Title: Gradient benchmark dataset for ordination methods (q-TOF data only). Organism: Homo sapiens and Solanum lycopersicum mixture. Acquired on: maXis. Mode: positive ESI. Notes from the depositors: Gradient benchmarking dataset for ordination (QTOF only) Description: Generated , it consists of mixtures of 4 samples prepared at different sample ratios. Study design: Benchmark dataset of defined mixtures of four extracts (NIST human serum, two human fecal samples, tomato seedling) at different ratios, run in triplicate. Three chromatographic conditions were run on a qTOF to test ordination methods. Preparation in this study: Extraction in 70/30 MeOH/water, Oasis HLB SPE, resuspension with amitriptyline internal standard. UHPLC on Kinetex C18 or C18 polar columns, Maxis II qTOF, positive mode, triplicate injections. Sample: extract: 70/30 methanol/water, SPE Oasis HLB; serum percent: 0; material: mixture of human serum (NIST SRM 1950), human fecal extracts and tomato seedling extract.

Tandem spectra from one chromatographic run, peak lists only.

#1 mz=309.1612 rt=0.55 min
{"masses": [181.050,275.092,225.076,231.065,260.069,129.027,276.095,232.072,226.081,182.051,242.056,173.051,220.037,243.062,169.052,263.072,202.064,291.066,203.037,277.096,151.038,160.055,259.032,274.048,214.062,269.080,214.028,215.033], "heights": [1.000,1.000,0.872,0.457,0.266,0.255,0.198,0.139,0.133,0.096,0.087,0.077,0.075,0.064,0.063,0.063,0.061,0.057,0.055,0.053,0.053,0.052,0.052,0.051,0.050,0.048,0.047,0.044]}

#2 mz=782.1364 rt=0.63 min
{"masses": [144.081,622.029,161.108,145.083], "heights": [1.000,0.163,0.107,0.102]}

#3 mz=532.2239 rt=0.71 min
{"masses": [473.144,474.146,275.088,297.111,143.034,325.104,231.069,276.095,473.079,339.216,266.091,282.087,293.072,95.054,269.079,343.115,181.097,393.200,530.212,328.181,110.074,266.046,219.081,265.085,443.110,475.154,238.094,294.088], "heights": [1.000,0.211,0.165,0.143,0.134,0.103,0.093,0.082,0.072,0.069,0.066,0.065,0.065,0.057,0.057,0.056,0.055,0.054,0.054,0.052,0.050,0.050,0.049,0.048,0.048,0.048,0.046,0.046]}

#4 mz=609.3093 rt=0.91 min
{"masses": [609.313,303.049,286.005,354.176,116.085,424.086,104.050,235.112,438.240,316.128,279.130,157.996], "heights": [1.000,0.110,0.026,0.022,0.022,0.022,0.021,0.021,0.021,0.020,0.020,0.018]}

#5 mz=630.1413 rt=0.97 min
{"masses": [331.103,303.050,377.023,325.031,219.020,237.026,395.031,304.054,85.028,503.040,341.001,185.010,324.026,419.022,201.011,378.021,332.104,245.036,177.007,207.018,476.078,485.029,487.106,203.023,487.077,129.050,365.080,289.069], "heights": [1.000,0.840,0.274,0.255,0.227,0.164,0.157,0.155,0.146,0.130,0.129,0.119,0.117,0.114,0.098,0.093,0.092,0.083,0.077,0.077,0.073,0.072,0.071,0.070,0.070,0.061,0.060,0.059]}

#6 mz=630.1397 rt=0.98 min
{"masses": [331.101,303.051,377.021,219.018,325.036,395.029,201.010,324.026,341.004,503.051,332.107,304.047,401.023,203.020,419.033,303.013,485.047,158.998,261.036,476.073,487.085,365.079,486.039,185.009,245.038,396.036,85.031,177.005], "heights": [1.000,0.662,0.277,0.191,0.187,0.147,0.112,0.111,0.108,0.100,0.096,0.091,0.083,0.082,0.079,0.064,0.062,0.059,0.059,0.057,0.055,0.053,0.051,0.050,0.049,0.048,0.047,0.047]}

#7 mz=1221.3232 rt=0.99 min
{"masses": [303.052,304.056,465.106,466.108], "heights": [1.000,0.169,0.129,0.031]}

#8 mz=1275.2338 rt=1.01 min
{"masses": [519.024,658.005,665.077,659.006,520.027,633.142,303.052,521.031,666.088,660.006,516.985,634.142,667.087,441.003,331.100,518.022,967.130,345.035,443.001,656.019,291.040,518.883,656.413,504.038,505.042,657.916,969.162,660.994], "heights": [1.000,0.890,0.407,0.270,0.231,0.156,0.109,0.109,0.099,0.089,0.080,0.077,0.074,0.073,0.072,0.069,0.069,0.066,0.062,0.056,0.054,0.053,0.053,0.049,0.049,0.046,0.046,0.045]}

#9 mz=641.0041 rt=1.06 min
{"masses": [602.024,603.033,582.011,539.999,637.962,518.010,562.001,542.005,309.119,604.036,331.197,363.050,333.055,439.989,601.961,622.035,125.049,272.173,519.913,562.219,200.983,248.976,243.137,246.980,393.971,418.034,587.152,195.086], "heights": [1.000,0.208,0.133,0.112,0.100,0.098,0.095,0.088,0.086,0.085,0.068,0.067,0.066,0.066,0.066,0.061,0.060,0.060,0.056,0.053,0.052,0.052,0.052,0.052,0.052,0.052,0.052,0.051]}

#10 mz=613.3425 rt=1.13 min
{"masses": [613.342,303.049,304.048,611.281,610.308,558.023,333.149,170.081,232.053,510.016,533.306,569.115,186.119,295.099,428.082], "heights": [1.000,0.152,0.040,0.024,0.022,0.022,0.018,0.016,0.015,0.015,0.015,0.015,0.015,0.015,0.014]}

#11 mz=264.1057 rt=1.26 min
{"masses": [264.102,236.104,237.105,182.050,145.062,221.080,134.043,149.041,110.073,178.980,220.074,221.900,213.973,144.057,128.054,190.081,95.059,209.071], "heights": [1.000,0.183,0.109,0.106,0.075,0.072,0.068,0.064,0.062,0.062,0.062,0.062,0.059,0.055,0.052,0.052,0.051,0.051]}

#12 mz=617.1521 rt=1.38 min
{"masses": [617.152,331.102,540.007,475.996,558.013,331.955,309.037,455.988,308.036,335.166,332.095,477.998,201.123,393.973,139.116,275.088,512.949,288.061,472.091,207.891,171.062,287.944,223.013,471.086,120.079,334.160,87.100,311.952], "heights": [1.000,0.402,0.291,0.107,0.098,0.093,0.084,0.084,0.082,0.078,0.070,0.069,0.069,0.068,0.054,0.054,0.052,0.051,0.050,0.049,0.048,0.048,0.046,0.046,0.045,0.044,0.043,0.043]}

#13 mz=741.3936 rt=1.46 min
{"masses": [741.388,622.015,361.432,322.986,402.750,422.997,359.195,201.120,374.169,539.995,602.032,739.187,476.994,525.154], "heights": [1.000,0.053,0.029,0.027,0.025,0.023,0.023,0.022,0.022,0.022,0.022,0.022,0.021,0.021]}

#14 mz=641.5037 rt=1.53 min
{"masses": [602.023,603.028,582.021,518.011,604.025,639.971,540.005,542.011,538.000,393.968,270.962,237.855,339.225,599.952,352.023,341.168,583.014], "heights": [1.000,0.280,0.226,0.104,0.094,0.081,0.077,0.066,0.066,0.063,0.060,0.051,0.050,0.049,0.048,0.046,0.046]}

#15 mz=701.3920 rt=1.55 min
{"masses": [701.393,644.016,698.376,181.050,133.068,385.262,645.015,345.940,452.876,309.187,622.050,284.084,185.166,392.012,697.897,166.080,289.038,164.046,134.068,315.091], "heights": [1.000,0.278,0.159,0.081,0.069,0.065,0.063,0.062,0.061,0.059,0.058,0.055,0.053,0.053,0.053,0.052,0.052,0.051,0.048,0.048]}

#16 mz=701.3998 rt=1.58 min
{"masses": [701.393,644.010,181.050,602.018,123.051,622.033,699.249,117.090,601.822,379.130,643.935,289.161,460.496,456.204,297.071,699.361], "heights": [1.000,0.144,0.043,0.033,0.028,0.024,0.024,0.023,0.023,0.021,0.021,0.021,0.021,0.020,0.020,0.019]}

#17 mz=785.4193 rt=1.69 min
{"masses": [785.414,463.138,458.085,105.069,87.045,568.043,303.072,642.112,447.098,607.190,475.106,398.241,532.627,133.086,593.139], "heights": [1.000,0.038,0.035,0.035,0.031,0.031,0.030,0.030,0.028,0.027,0.027,0.026,0.026,0.026,0.025]}

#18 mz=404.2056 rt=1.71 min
{"masses": [261.101,193.073,404.200,339.218,338.118,337.205,347.173,261.135,350.185,165.087,291.948,197.130,221.062,209.056,316.996,336.108,343.214,136.956,180.094,354.113,171.114,239.863,223.058,364.210,135.959,151.041,207.062,262.994], "heights": [1.000,0.971,0.841,0.656,0.422,0.353,0.254,0.234,0.223,0.203,0.199,0.194,0.194,0.192,0.192,0.185,0.185,0.183,0.183,0.183,0.181,0.181,0.176,0.176,0.174,0.172,0.172,0.172]}

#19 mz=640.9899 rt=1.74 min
{"masses": [602.020,518.008,603.021,604.037,455.983,582.020,540.017,393.973,538.010,622.028,211.123,456.075,619.957,638.007,330.992,291.064,227.878,151.041,581.384,125.991,189.069,351.091,333.992,265.953,333.080,477.993,480.097,617.974], "heights": [1.000,0.156,0.119,0.115,0.109,0.109,0.092,0.087,0.087,0.070,0.058,0.057,0.057,0.056,0.055,0.054,0.054,0.051,0.051,0.051,0.051,0.050,0.049,0.048,0.048,0.048,0.047,0.046]}

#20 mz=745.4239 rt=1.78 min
{"masses": [745.420,705.986,361.017,151.033,709.320,742.384,287.057,219.055,155.122,485.130,741.401,623.068,649.159,669.112,314.177,705.420,362.767,200.084], "heights": [1.000,0.108,0.045,0.037,0.036,0.036,0.035,0.035,0.034,0.034,0.034,0.033,0.033,0.033,0.032,0.032,0.032,0.031]}

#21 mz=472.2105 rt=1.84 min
{"masses": [196.107,178.097,472.205,184.109,185.111,197.107,470.213,179.099,155.084,335.247,316.985,230.063,316.057,283.085,141.904,227.084,260.111,301.120,257.080,280.091,312.135,102.086,234.113,220.092,301.044,357.950,377.062,236.034], "heights": [1.000,0.467,0.230,0.134,0.075,0.062,0.058,0.055,0.053,0.049,0.045,0.044,0.043,0.043,0.042,0.042,0.041,0.040,0.039,0.039,0.039,0.039,0.039,0.038,0.038,0.038,0.038,0.037]}

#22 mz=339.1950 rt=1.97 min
{"masses": [164.070,136.076,182.079,165.074,137.075,126.087,122.061], "heights": [1.000,0.427,0.125,0.090,0.073,0.037,0.033]}

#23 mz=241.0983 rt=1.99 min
{"masses": [181.075,199.087,154.066,200.092,182.081,155.073,180.063,142.065], "heights": [1.000,0.868,0.318,0.163,0.161,0.047,0.039,0.038]}

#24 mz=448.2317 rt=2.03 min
{"masses": [448.233,446.317,299.133,251.078,263.086,305.122,232.856,230.131,307.015,332.176,206.130,327.220,430.192,297.090,339.087,435.202,312.092,435.140,192.065,272.919,402.135,136.101,293.174,298.056,287.165,429.218,278.191,239.134], "heights": [1.000,0.683,0.506,0.413,0.401,0.388,0.332,0.326,0.326,0.326,0.320,0.320,0.317,0.314,0.311,0.304,0.298,0.298,0.295,0.295,0.295,0.289,0.289,0.286,0.280,0.280,0.273,0.267]}

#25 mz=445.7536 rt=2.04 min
{"masses": [301.155,391.195,318.162,168.103,152.070,227.123,347.171,242.025,303.121,287.140,227.984,166.085,251.081,302.151,255.060,426.300,437.240,242.109,175.093,393.213,120.076,229.134,163.019,444.227,367.209,146.062,304.043,277.090], "heights": [1.000,0.459,0.376,0.374,0.336,0.311,0.311,0.301,0.288,0.286,0.276,0.269,0.259,0.255,0.244,0.240,0.234,0.230,0.219,0.217,0.213,0.213,0.209,0.209,0.207,0.205,0.203,0.194]}

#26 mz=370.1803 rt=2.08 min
{"masses": [370.175,352.163,232.113,244.111,247.934,353.169,331.953,254.922,229.925,271.929,133.062,199.071,352.109,309.953,269.932,121.068,289.995,245.114,354.174,187.094,205.075,299.179,311.942,191.028,280.224], "heights": [1.000,0.788,0.323,0.252,0.216,0.212,0.143,0.133,0.112,0.112,0.097,0.091,0.090,0.088,0.084,0.082,0.081,0.081,0.080,0.076,0.076,0.075,0.075,0.074,0.072]}

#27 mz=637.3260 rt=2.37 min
{"masses": [344.173,343.165,345.175,637.324,469.258,512.236,470.251,602.027,468.249,513.244,346.173,634.332], "heights": [1.000,0.439,0.272,0.235,0.186,0.113,0.070,0.069,0.051,0.050,0.045,0.043]}

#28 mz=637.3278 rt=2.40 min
{"masses": [344.173,343.164,637.324,345.177,469.259,512.238,470.256,602.017,513.248], "heights": [1.000,0.347,0.224,0.175,0.127,0.120,0.063,0.039,0.038]}

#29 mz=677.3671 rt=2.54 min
{"masses": [677.364,437.231,133.086,393.205,349.188,674.860,674.362,177.114,180.100,481.257,261.134,287.149,305.159,482.261,111.042,525.292,228.045,438.222,602.012,199.095,203.049,371.811,157.051,392.107,570.325,217.111,316.170,153.056], "heights": [1.000,0.197,0.169,0.119,0.117,0.108,0.098,0.086,0.079,0.072,0.067,0.064,0.060,0.057,0.056,0.053,0.051,0.050,0.047,0.046,0.045,0.042,0.040,0.040,0.039,0.039,0.039,0.038]}

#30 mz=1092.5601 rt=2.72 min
{"masses": [1032.533,1092.552,1033.537,1034.540,145.050,273.222,163.060,255.210,149.096,1074.540,295.103,1003.511,1035.547,325.114,414.336,385.311], "heights": [1.000,0.955,0.494,0.183,0.084,0.081,0.080,0.078,0.049,0.043,0.039,0.039,0.038,0.036,0.031,0.030]}

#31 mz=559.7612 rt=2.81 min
{"masses": [527.764,457.206,528.263,416.351,528.769,161.131,363.064,149.097,457.708,255.209,479.140,417.356,536.761,389.708,163.108,237.028,345.052,147.115,279.041,519.256,326.695,458.209,470.734,557.773,529.278,537.257,131.085,219.014], "heights": [1.000,0.918,0.892,0.676,0.545,0.494,0.450,0.409,0.395,0.319,0.267,0.263,0.261,0.242,0.227,0.208,0.205,0.200,0.190,0.190,0.189,0.183,0.180,0.178,0.175,0.167,0.165,0.149]}

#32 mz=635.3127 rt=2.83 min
{"masses": [576.390,255.211,577.392,435.277,510.224,547.363,618.400,256.216,149.095,436.275,161.135,163.113,273.223,558.379,343.129,548.361,511.225,635.312,166.123,131.087,578.392,559.368,519.333,619.407,140.112,145.103], "heights": [1.000,0.635,0.363,0.311,0.250,0.165,0.149,0.135,0.122,0.102,0.088,0.086,0.078,0.070,0.069,0.068,0.066,0.061,0.047,0.046,0.046,0.045,0.038,0.036,0.032,0.030]}

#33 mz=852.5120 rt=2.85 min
{"masses": [852.508,622.032], "heights": [1.000,0.005]}

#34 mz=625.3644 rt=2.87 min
{"masses": [622.029,623.032,540.007,468.249,593.333,558.017,477.989,344.173,541.010,393.971,475.995,455.989,469.253], "heights": [1.000,0.319,0.141,0.110,0.059,0.054,0.053,0.046,0.043,0.036,0.033,0.031,0.031]}

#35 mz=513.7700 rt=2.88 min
{"masses": [513.769,161.135,416.362,442.208,505.769,505.257,114.090,126.127,442.703,105.069,414.337,255.207,97.070,126.100,149.133,271.138,213.174,124.114,159.123,211.058,164.063,338.095,398.334,97.029,127.133,255.109,417.367,450.128], "heights": [1.000,0.188,0.184,0.170,0.122,0.105,0.104,0.103,0.090,0.084,0.084,0.082,0.076,0.075,0.072,0.071,0.069,0.066,0.066,0.066,0.065,0.065,0.065,0.063,0.062,0.060,0.060,0.060]}

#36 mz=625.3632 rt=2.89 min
{"masses": [622.029,623.032,468.250,540.006,477.990,593.333,344.172,469.253,558.017,541.010,393.970,475.992,594.338,455.988,343.165], "heights": [1.000,0.333,0.161,0.150,0.076,0.076,0.073,0.056,0.056,0.048,0.039,0.037,0.035,0.034,0.032]}

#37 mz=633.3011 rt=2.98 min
{"masses": [508.211,401.140,633.296,470.265,383.127,509.215,595.357,402.145,345.180,596.357,526.225,622.027,384.124,510.213,471.272,403.142,401.087,345.140,399.096,424.156,357.152,346.189,398.090,385.142,576.381,166.083,506.199,126.092], "heights": [1.000,0.896,0.484,0.348,0.323,0.277,0.253,0.204,0.136,0.130,0.109,0.102,0.096,0.092,0.091,0.090,0.056,0.050,0.045,0.044,0.041,0.041,0.040,0.038,0.037,0.037,0.036,0.035]}

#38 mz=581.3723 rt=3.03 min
{"masses": [456.286,331.200,581.371,457.291,579.408,578.407,180.102,458.291,332.202,166.087,152.108,579.337,579.256,255.208,161.134,309.065,181.102,256.214,135.044,333.215,443.192,456.206,197.111], "heights": [1.000,0.519,0.480,0.332,0.190,0.151,0.089,0.062,0.052,0.052,0.051,0.049,0.045,0.041,0.039,0.039,0.036,0.032,0.032,0.032,0.031,0.030,0.030]}

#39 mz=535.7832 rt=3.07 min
{"masses": [302.988,535.785,188.075,348.973,430.367,293.957,303.993,349.978,278.992,161.132,277.987,144.088,304.988,120.083,301.977,300.989,142.069,201.959,111.084,311.970,347.969,350.973,179.089,479.142,167.081,408.240,526.762,241.077], "heights": [1.000,0.631,0.562,0.480,0.234,0.192,0.177,0.148,0.144,0.142,0.134,0.126,0.123,0.117,0.113,0.111,0.105,0.096,0.094,0.094,0.090,0.087,0.082,0.081,0.080,0.080,0.080,0.077]}

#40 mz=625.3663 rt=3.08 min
{"masses": [622.029,623.032,540.007,468.249,593.334,477.989,558.016,541.012,344.173,393.972,594.337], "heights": [1.000,0.295,0.139,0.088,0.064,0.056,0.051,0.041,0.040,0.036,0.031]}

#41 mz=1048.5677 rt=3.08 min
{"masses": [1048.564,249.121,622.034,145.052,394.109,273.227,689.347,827.908,277.118,675.112,182.124,279.151,126.092,328.124,353.201,917.542,212.141,926.818,434.182,652.275,627.387,285.117,769.372,293.939,361.128,362.231,599.656,182.052], "heights": [1.000,0.073,0.071,0.071,0.067,0.065,0.058,0.057,0.055,0.055,0.054,0.054,0.052,0.052,0.052,0.052,0.051,0.051,0.050,0.050,0.048,0.048,0.048,0.047,0.046,0.046,0.046,0.046]}

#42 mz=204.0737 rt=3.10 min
{"masses": [167.073,139.053,166.070,194.060,152.060,168.077,177.054,128.056,201.017,140.057,195.070,175.010,183.064,177.023,126.046,179.076,200.029,172.049,173.015,198.056,175.033,195.055,178.062,188.039], "heights": [1.000,0.277,0.249,0.235,0.181,0.146,0.145,0.143,0.136,0.134,0.133,0.125,0.119,0.103,0.101,0.092,0.092,0.087,0.087,0.084,0.083,0.081,0.077,0.072]}

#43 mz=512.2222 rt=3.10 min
{"masses": [367.145,512.220,368.147,250.122,395.141,466.222,107.047,287.135,277.122,261.104,397.144,177.057,85.065,387.173,164.042,121.024,362.094,391.166,393.772,366.286,400.202,212.064,509.235,231.156,262.085,393.202,359.134,495.256], "heights": [1.000,0.793,0.166,0.158,0.142,0.081,0.077,0.074,0.071,0.068,0.046,0.045,0.045,0.044,0.044,0.044,0.044,0.043,0.043,0.043,0.043,0.042,0.042,0.041,0.041,0.041,0.040,0.040]}

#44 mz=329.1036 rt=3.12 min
{"masses": [191.033,192.037,133.065,107.051,311.092,123.043,119.016,217.048,241.109,193.086,312.091,136.040,137.023,176.044,313.110,122.098,179.036,210.106,209.106,198.038,215.007,163.044,171.077,195.974,206.099,253.114,99.075], "heights": [1.000,0.220,0.174,0.157,0.151,0.068,0.062,0.059,0.059,0.053,0.052,0.049,0.046,0.046,0.045,0.044,0.044,0.044,0.044,0.043,0.043,0.042,0.042,0.042,0.042,0.042,0.040]}

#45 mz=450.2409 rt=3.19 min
{"masses": [325.155,430.332,326.158,431.333,250.109,310.133,251.117,273.221,450.240,255.209,429.320,265.138], "heights": [1.000,0.300,0.206,0.097,0.062,0.062,0.057,0.049,0.044,0.036,0.034,0.031]}

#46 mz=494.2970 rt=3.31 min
{"masses": [414.338,415.337,396.320,494.294,368.334,397.343], "heights": [1.000,0.235,0.143,0.134,0.041,0.033]}

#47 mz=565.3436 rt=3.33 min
{"masses": [315.172,422.244,441.262,316.176,423.247,547.335,412.260,287.174,442.269,424.260,440.255,563.339,255.154,300.189,180.098,413.271,429.136,391.161,361.174,315.117,563.260,504.153,271.165,299.182,317.182,189.090,301.156,316.109], "heights": [1.000,0.806,0.438,0.310,0.216,0.181,0.180,0.136,0.128,0.128,0.119,0.094,0.075,0.067,0.064,0.057,0.055,0.053,0.052,0.052,0.051,0.051,0.047,0.047,0.046,0.046,0.046,0.046]}

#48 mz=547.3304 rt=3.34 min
{"masses": [298.168,422.243,547.328,297.159,272.151,299.171,423.249,271.144,273.158,255.151,424.255,225.138], "heights": [1.000,0.420,0.303,0.297,0.283,0.230,0.197,0.099,0.047,0.039,0.037,0.034]}

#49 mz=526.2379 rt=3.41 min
{"masses": [367.144,526.236,368.147,227.106,120.080,395.136,107.049,369.159,166.088,247.146,261.104,217.130,219.149,445.389,207.070,276.100,199.106,413.153,235.113,404.159,397.136,444.385,222.064,481.230,163.098,133.063,204.149,120.100], "heights": [1.000,0.555,0.226,0.172,0.137,0.133,0.127,0.096,0.094,0.090,0.076,0.073,0.061,0.060,0.058,0.055,0.053,0.053,0.053,0.051,0.050,0.049,0.048,0.046,0.046,0.046,0.046,0.045]}

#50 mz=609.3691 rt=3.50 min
{"masses": [484.280,359.197,609.364,485.283,360.198,180.100,486.283,482.140,166.084,607.339,126.090], "heights": [1.000,0.729,0.475,0.393,0.125,0.104,0.079,0.075,0.040,0.038,0.037]}

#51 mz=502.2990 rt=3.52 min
{"masses": [382.346,502.295,383.349,384.363,337.076,355.093], "heights": [1.000,0.438,0.230,0.053,0.045,0.031]}
